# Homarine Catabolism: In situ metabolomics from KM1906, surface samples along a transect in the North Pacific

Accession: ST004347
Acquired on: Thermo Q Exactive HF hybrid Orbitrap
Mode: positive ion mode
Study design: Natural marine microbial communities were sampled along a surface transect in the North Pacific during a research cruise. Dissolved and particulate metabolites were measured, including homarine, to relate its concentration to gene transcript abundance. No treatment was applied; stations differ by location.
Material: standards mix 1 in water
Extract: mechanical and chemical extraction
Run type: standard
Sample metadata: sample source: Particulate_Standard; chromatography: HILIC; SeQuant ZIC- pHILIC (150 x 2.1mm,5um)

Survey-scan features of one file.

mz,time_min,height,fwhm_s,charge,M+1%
157.170,8.34,2.3e4,13,-,-
288.253,8.34,2.2e4,7,-,-
139.076,8.34,2.1e4,10,-,-
82.053,8.34,1.9e4,7,-,-
294.206,8.36,2.9e4,19,-,-
264.160,8.36,1.9e4,12,-,-
241.059,8.37,2.9e4,18,-,-
152.057,8.39,3.8e4,28,-,-
229.072,8.39,2.9e4,26,-,-
122.081,8.39,2.7e4,10,-,-
205.086,8.39,2.6e4,31,-,-
71.050,8.39,1.9e4,17,-,-
60.058,8.40,5.9e4,9,-,-
140.959,8.40,4.0e4,23,-,-
89.060,8.40,2.8e4,65,-,-
180.102,8.40,2.3e4,12,-,-
142.004,8.42,2.2e4,19,-,-
63.064,8.42,2.1e4,18,-,-
182.190,8.42,2.1e4,11,-,-
420.332,8.42,2.1e4,18,-,-
155.118,8.42,2.0e4,15,-,-
244.264,8.42,2.0e4,4,-,-
520.356,8.43,2.7e4,13,-,-
122.060,8.43,2.6e4,18,-,-
206.140,8.43,2.3e4,17,-,-
417.071,8.43,2.3e4,14,-,-
273.253,8.43,2.3e4,18,-,-
123.117,8.43,2.3e4,16,-,-
458.846,8.43,1.9e4,11,-,-
260.150,8.45,2.8e4,22,-,-
185.117,8.45,2.7e4,20,-,-
140.107,8.45,2.7e4,11,-,-
327.078,8.45,2.7e4,16,-,-
438.379,8.45,2.5e4,13,-,-
128.071,8.45,2.4e4,18,-,-
115.076,8.45,2.3e4,9,-,-
125.082,8.45,2.3e4,17,-,-
246.243,8.45,2.1e4,17,-,-
165.991,8.45,2.0e4,13,-,-
396.395,8.45,2.0e4,11,-,-
164.092,8.45,1.9e4,7,-,-
121.029,8.45,1.9e4,10,-,-
158.165,8.46,3.9e4,34,-,-
285.200,8.46,3.0e4,29,-,-
354.099,8.46,2.7e4,18,-,-
233.158,8.46,2.1e4,8,-,-
301.137,8.46,1.9e4,10,-,-
82.946,8.48,5.5e4,21,-,-
105.045,8.48,5.2e4,16,-,-
154.086,8.48,3.2e4,17,-,-
227.301,8.48,3.1e4,47,-,-
292.036,8.49,5.3e4,19,-,-
378.133,8.49,4.5e4,15,-,-
105.070,8.49,2.6e4,5,-,-
123.056,8.49,2.4e4,18,-,-
124.040,8.49,2.4e4,18,-,-
106.053,8.49,2.4e4,19,-,-
113.071,8.49,2.0e4,11,-,-
464.374,8.49,1.9e4,17,-,-
214.180,8.51,2.9e4,24,-,-
218.211,8.51,1.9e4,12,-,-
611.233,8.53,5.2e4,11,-,-
395.088,8.53,4.9e4,16,-,-
153.091,8.53,3.2e4,20,-,-
251.223,8.53,3.2e4,20,-,-
160.097,8.53,2.9e4,20,-,-
227.201,8.53,2.8e4,17,-,-
288.290,8.53,2.7e4,35,-,-
127.112,8.53,2.7e4,16,-,-
294.033,8.53,2.5e4,14,-,-
213.160,8.53,2.1e4,16,-,-
234.097,8.53,2.1e4,15,-,-
123.044,8.54,9.9e4,4,-,-
252.108,8.54,5.5e4,21,-,-
112.095,8.54,2.9e4,9,-,-
60.082,8.54,2.7e4,30,-,-
257.153,8.56,5.0e4,52,-,-
232.097,8.56,4.7e4,16,-,-
528.199,8.56,3.2e4,19,-,-
506.217,8.56,3.1e4,13,-,-
419.034,8.56,2.7e4,16,-,-
289.176,8.56,2.3e4,11,-,-
257.267,8.56,2.2e4,8,-,-
249.185,8.56,1.9e4,13,-,-
278.102,8.57,9.5e4,17,-,-
186.091,8.57,4.9e4,6,-,-
633.215,8.57,3.8e4,12,-,-
298.137,8.57,3.5e4,12,-,-
353.182,8.57,3.2e4,10,-,-
107.086,8.57,2.7e4,61,-,-
108.045,8.57,2.4e4,12,-,-
127.075,8.57,2.3e4,22,-,-
101.108,8.57,2.1e4,14,-,-
169.122,8.57,2.0e4,17,-,-
216.160,8.57,1.9e4,20,-,-
179.064,8.57,1.9e4,12,-,-
61.049,8.59,3.3e4,24,-,-
103.055,8.60,9.8e4,21,-,-
361.075,8.60,9.2e4,21,-,-
196.080,8.60,3.3e4,22,-,-
130.123,8.60,3.3e4,46,-,-
239.128,8.60,2.6e4,17,-,-
111.067,8.60,2.5e4,10,-,-
333.085,8.62,8.4e4,17,-,-
550.181,8.62,2.7e4,15,-,-
84.045,8.62,2.6e4,9,-,-
63.064,8.62,2.4e4,25,-,-
244.263,8.62,2.4e4,10,-,-
82.053,8.63,2.1e4,12,-,-
341.174,8.65,1.0e5,14,-,-
60.058,8.65,6.1e4,14,-,-
130.473,8.65,3.9e4,17,-,-
241.059,8.65,3.2e4,15,-,-
368.218,8.65,3.2e4,14,-,-
199.054,8.65,2.7e4,48,-,-
158.118,8.65,2.7e4,41,-,-
420.332,8.65,2.6e4,9,-,-
132.093,8.66,6.9e4,15,-,-
130.165,8.66,4.1e4,8,-,-
129.702,8.66,3.5e4,16,-,-
85.078,8.66,3.0e4,18,-,-
355.368,8.66,3.0e4,19,-,-
425.267,8.66,3.0e4,35,-,-
208.170,8.66,2.7e4,58,-,-
93.070,8.66,2.7e4,23,-,-
172.153,8.66,2.5e4,7,-,-
468.172,8.68,4.7e4,7,-,-
112.095,8.68,2.9e4,18,-,-
206.140,8.68,2.5e4,10,-,-
205.086,8.68,2.4e4,7,-,-
223.108,8.69,3.3e4,14,-,-
109.065,8.69,2.9e4,7,-,-
114.055,8.69,2.8e4,7,-,-
180.102,8.69,2.2e4,7,-,-
509.146,8.71,5.5e4,15,-,-
98.985,8.71,5.3e4,36,-,-
419.316,8.71,5.2e4,15,-,-
152.068,8.71,4.9e4,15,-,-
536.166,8.71,3.1e4,26,-,-
182.048,8.71,2.5e4,11,-,-
381.071,8.71,2.3e4,15,-,-
227.048,8.71,2.2e4,13,-,-
178.058,8.71,2.1e4,7,-,-
121.065,8.72,7.0e4,21,-,-
124.048,8.72,6.5e4,13,-,-
438.120,8.72,4.6e4,16,-,-
174.113,8.72,2.7e4,13,-,-
153.091,8.72,2.5e4,19,-,-
179.049,8.72,2.3e4,10,-,-
284.004,8.72,2.3e4,5,-,-
194.045,8.74,5.3e4,16,-,-
82.066,8.74,4.6e4,17,-,-
432.062,8.74,3.3e4,12,-,-
141.091,8.74,3.0e4,15,-,-
274.090,8.74,2.7e4,27,-,-
126.066,8.74,2.7e4,13,-,-
313.176,8.74,2.5e4,6,-,-
273.254,8.74,1.9e4,13,-,-
216.095,8.75,4.2e4,6,-,-
226.053,8.75,3.3e4,7,-,-
182.165,8.75,2.8e4,11,-,-
123.081,8.75,2.7e4,15,-,-
89.035,8.75,2.1e4,14,-,-
214.180,8.75,2.0e4,6,-,-
137.060,8.77,4.1e4,16,-,-
139.112,8.77,2.3e4,10,-,-
157.170,8.77,2.1e4,15,-,-
149.014,8.77,2.1e4,10,-,-
127.112,8.77,2.0e4,8,-,-
204.063,8.78,8.0e4,16,-,-
60.058,8.78,5.5e4,5,-,-
120.053,8.80,4.5e4,15,-,-
184.086,8.80,3.4e4,11,-,-
193.095,8.80,2.6e4,22,-,-
82.053,8.80,2.2e4,6,-,-
105.069,8.81,2.3e4,13,-,-
96.053,8.81,2.2e4,9,-,-
334.311,8.81,1.9e4,5,-,-
176.092,8.83,3.0e4,17,-,-
399.109,8.83,2.8e4,11,-,-
316.189,8.83,2.7e4,13,-,-
260.059,8.84,5.5e4,16,-,-
294.952,8.84,3.7e4,21,-,-
155.107,8.84,3.3e4,12,-,-
140.107,8.84,2.5e4,8,-,-
113.071,8.84,2.4e4,12,-,-
191.164,8.84,2.1e4,15,-,-
110.061,8.84,2.0e4,8,-,-
104.037,8.84,1.9e4,6,-,-
154.134,8.86,5.0e4,20,-,-
226.107,8.86,4.2e4,19,-,-
107.050,8.86,4.1e4,28,-,-
248.027,8.86,3.0e4,10,-,-
139.075,8.86,2.6e4,10,-,-
411.989,8.86,2.5e4,10,-,-
663.454,8.86,2.0e4,5,-,-
478.865,8.87,4.1e4,22,-,-
215.164,8.87,3.2e4,33,-,-
218.936,8.87,2.9e4,16,-,-
469.939,8.87,2.9e4,60,-,-
